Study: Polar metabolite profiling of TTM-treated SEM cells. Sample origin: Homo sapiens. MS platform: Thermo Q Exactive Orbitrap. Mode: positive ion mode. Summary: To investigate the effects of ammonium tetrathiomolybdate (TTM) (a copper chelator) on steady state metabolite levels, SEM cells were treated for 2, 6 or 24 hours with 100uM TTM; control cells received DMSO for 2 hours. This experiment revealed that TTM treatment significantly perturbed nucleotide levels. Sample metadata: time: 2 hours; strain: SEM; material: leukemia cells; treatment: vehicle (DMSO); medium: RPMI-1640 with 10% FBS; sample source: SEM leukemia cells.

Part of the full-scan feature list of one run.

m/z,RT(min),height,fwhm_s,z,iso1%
180.066,4.95,4.8e5,37,-,-
313.104,4.95,3.4e5,16,-,-
242.067,4.95,3.4e5,44,-,-
345.088,4.95,3.1e5,13,-,-
226.132,4.95,2.4e5,8,-,-
166.050,4.95,2.2e5,45,-,-
223.108,4.95,1.8e5,23,-,-
108.045,4.95,1.6e5,16,-,-
287.077,4.95,1.6e5,14,-,-
193.062,4.95,1.3e5,17,-,-
205.091,4.95,1.1e5,30,-,-
317.087,4.95,9.7e4,13,-,-
173.084,4.97,9.4e5,9,-,-
173.082,4.97,3.0e5,9,-,-
103.055,4.97,2.2e5,13,-,-
330.083,4.97,2.1e5,36,-,-
189.096,4.97,1.5e5,30,-,-
289.104,4.97,1.5e5,14,-,-
223.072,4.97,1.4e5,22,-,-
247.093,4.97,1.3e5,8,-,-
199.984,4.97,1.3e5,11,-,-
170.045,4.99,6.3e5,60,-,-
199.108,4.99,6.1e5,15,-,-
207.077,4.99,3.9e5,28,-,-
336.024,4.99,3.9e5,22,-,-
273.061,4.99,2.7e5,9,-,-
266.067,4.99,2.2e5,21,-,-
168.012,4.99,2.2e5,20,-,-
296.077,4.99,1.7e5,17,-,-
244.130,4.99,1.7e5,51,-,-
244.102,4.99,1.6e5,16,-,-
142.062,4.99,1.3e5,17,-,-
197.056,4.99,1.3e5,21,-,-
282.098,4.99,1.3e5,33,-,-
154.087,4.99,1.2e5,17,-,-
127.051,5.01,8.0e5,15,-,-
160.061,5.01,7.4e5,37,-,-
256.083,5.01,4.8e5,40,-,-
337.032,5.01,4.3e5,20,-,-
268.082,5.01,3.4e5,38,-,-
118.066,5.01,2.4e5,70,-,-
251.070,5.01,1.8e5,10,-,-
248.077,5.01,1.7e5,17,-,-
333.130,5.01,1.7e5,10,-,-
169.070,5.01,1.1e5,13,-,-
108.069,5.03,5.8e5,20,-,-
196.061,5.03,5.6e5,43,-,-
364.991,5.03,4.3e5,45,-,-
245.066,5.03,4.1e5,17,-,-
252.087,5.03,3.3e5,34,-,-
325.104,5.03,2.9e5,25,-,-
314.088,5.03,2.7e5,54,-,-
352.061,5.03,2.5e5,24,-,-
213.124,5.03,2.2e5,25,-,-
328.104,5.03,2.1e5,59,-,-
358.143,5.03,1.8e5,13,-,-
351.011,5.03,1.8e5,14,-,-
342.120,5.03,1.7e5,29,-,-
315.072,5.03,1.6e5,16,-,-
271.039,5.03,1.5e5,11,-,-
222.077,5.03,1.5e5,25,-,-
237.124,5.03,1.4e5,22,-,-
181.061,5.03,1.3e5,32,-,-
512.418,5.03,1.2e5,11,-,-
156.150,5.03,1.2e5,14,-,-
234.145,5.05,4.8e5,20,-,-
286.093,5.05,4.5e5,52,-,-
329.116,5.05,3.7e5,11,-,-
357.111,5.05,3.1e5,11,-,-
287.088,5.05,2.5e5,28,-,-
185.057,5.05,2.1e5,30,-,-
320.098,5.05,2.1e5,28,-,-
148.061,5.05,1.9e5,29,-,-
249.088,5.05,1.5e5,14,-,-
112.095,5.05,1.4e5,13,-,-
117.055,5.05,1.2e5,11,-,-
790.625,5.05,9.4e4,10,-,-
109.076,5.07,4.3e5,36,-,-
288.083,5.07,2.6e5,21,-,-
367.060,5.07,1.9e5,16,-,-
208.109,5.07,1.8e5,39,-,-
367.006,5.07,1.8e5,14,-,-
400.245,5.07,1.8e5,66,-,-
199.089,5.07,1.7e5,10,-,-
356.099,5.07,1.5e5,41,-,-
119.061,5.07,1.4e5,8,-,-
271.082,5.07,1.3e5,16,-,-
309.109,5.07,1.2e5,20,-,-
278.124,5.07,1.1e5,14,-,-
103.039,5.09,4.8e5,44,-,-
272.077,5.09,4.4e5,51,-,-
124.040,5.09,3.3e5,56,-,-
168.085,5.09,2.8e5,49,-,-
126.079,5.09,2.6e5,13,-,-
315.083,5.09,2.3e5,22,-,-
208.061,5.09,1.9e5,21,-,-
323.088,5.09,1.7e5,26,-,-
350.109,5.09,1.5e5,24,-,-
227.067,5.09,1.4e5,7,-,-
173.103,5.11,3.7e5,21,-,-
138.075,5.11,2.8e5,25,-,-
197.045,5.11,2.7e5,21,-,-
237.088,5.11,2.5e5,41,-,-
301.121,5.11,2.4e5,13,-,-
185.100,5.11,2.3e5,43,-,-
82.053,5.11,2.0e5,38,-,-
362.109,5.11,1.9e5,29,-,-
140.082,5.11,1.9e5,60,-,-
295.093,5.11,1.7e5,21,-,-
424.365,5.11,1.6e5,99,-,-
89.071,5.11,1.5e5,10,-,-
493.981,5.11,1.5e5,9,-,-
158.191,5.11,1.2e5,9,-,-
196.127,5.11,1.1e5,8,-,-
326.088,5.13,2.6e5,38,-,-
341.116,5.13,2.3e5,17,-,-
283.093,5.13,2.0e5,49,-,-
240.099,5.13,1.8e5,40,-,-
123.092,5.13,1.6e5,39,-,-
190.050,5.13,1.5e5,120,-,-
170.093,5.13,1.2e5,9,-,-
342.083,5.13,9.6e4,10,-,-
114.055,5.14,5.8e5,61,-,-
152.035,5.14,1.5e5,23,-,-
145.098,5.14,1.4e5,11,-,-
110.060,5.14,1.2e5,9,-,-
295.212,5.16,2.3e5,87,-,-
221.056,5.18,2.5e5,35,-,-
296.132,5.18,2.1e5,51,-,-
178.072,5.18,1.8e5,23,-,-
247.167,5.18,1.5e5,15,-,-
113.043,5.18,1.2e5,10,-,-
175.072,5.20,9.3e5,29,-,-
344.099,5.20,3.5e5,45,-,-
316.104,5.20,3.3e5,39,-,-
346.151,5.20,2.7e5,11,-,-
147.092,5.20,2.3e5,77,-,-
313.177,5.20,2.3e5,52,-,-
380.338,5.20,1.8e5,83,-,-
258.109,5.20,1.8e5,41,-,-
91.107,5.20,1.8e5,11,-,-
90.092,5.20,1.8e5,20,-,-
192.066,5.20,1.4e5,14,-,-
138.116,5.22,8.4e5,21,-,-
190.072,5.22,5.6e5,48,-,-
87.100,5.22,5.3e5,17,-,-
185.084,5.22,3.4e5,17,-,-
87.044,5.22,2.4e5,15,-,-
346.114,5.22,2.1e5,53,-,-
330.119,5.22,2.1e5,55,-,-
185.074,5.22,1.8e5,14,-,-
120.068,5.22,1.6e5,22,-,-
294.055,5.22,1.6e5,13,-,-
367.007,5.22,1.3e5,12,-,-
733.559,5.22,1.2e5,15,-,-
95.061,5.24,6.0e5,55,-,-
170.082,5.24,4.3e5,54,-,-
160.074,5.24,3.0e5,14,-,-
147.077,5.24,2.8e5,37,-,-
85.029,5.24,2.7e5,86,-,-
260.077,5.24,2.5e5,48,-,-
152.071,5.24,2.5e5,44,-,-
188.075,5.24,2.0e5,40,-,-
263.051,5.24,2.0e5,14,-,-
528.076,5.24,1.8e5,14,-,-
87.064,5.24,1.6e5,20,-,-
217.098,5.24,1.6e5,10,-,-
226.119,5.24,1.4e5,33,-,-
312.109,5.24,1.3e5,7,-,-
175.124,5.24,1.2e5,7,-,-
88.076,5.26,7.9e5,64,-,-
244.082,5.26,7.5e5,58,-,-
169.061,5.26,5.5e5,33,-,-
813.687,5.26,1.7e5,9,-,-
96.045,5.26,1.4e5,15,-,-
212.056,5.28,3.9e5,46,-,-
187.061,5.28,3.8e5,35,-,-
289.138,5.28,2.1e5,24,-,-
229.200,5.28,1.6e5,20,-,-
109.102,5.28,1.5e5,39,-,-
289.104,5.28,1.3e5,47,-,-
185.085,5.30,3.1e5,21,-,-
207.106,5.30,3.1e5,18,-,-
159.070,5.30,2.2e5,15,-,-
185.045,5.30,1.9e5,60,-,-
155.046,5.30,1.7e5,36,-,-
193.003,5.30,1.6e5,13,-,-
188.056,5.30,1.3e5,7,-,-
232.155,5.32,5.6e5,51,-,-
76.076,5.32,2.0e5,18,-,-
290.124,5.32,1.6e5,20,-,-
255.098,5.34,4.2e5,61,-,-
327.120,5.34,2.5e5,40,-,-
142.070,5.34,2.2e5,29,-,-
207.018,5.34,1.9e5,45,-,-
358.114,5.34,1.9e5,49,-,-
116.144,5.34,1.9e5,69,-,-
133.073,5.34,1.7e5,12,-,-
227.067,5.34,1.6e5,12,-,-
223.072,5.34,1.6e5,8,-,-
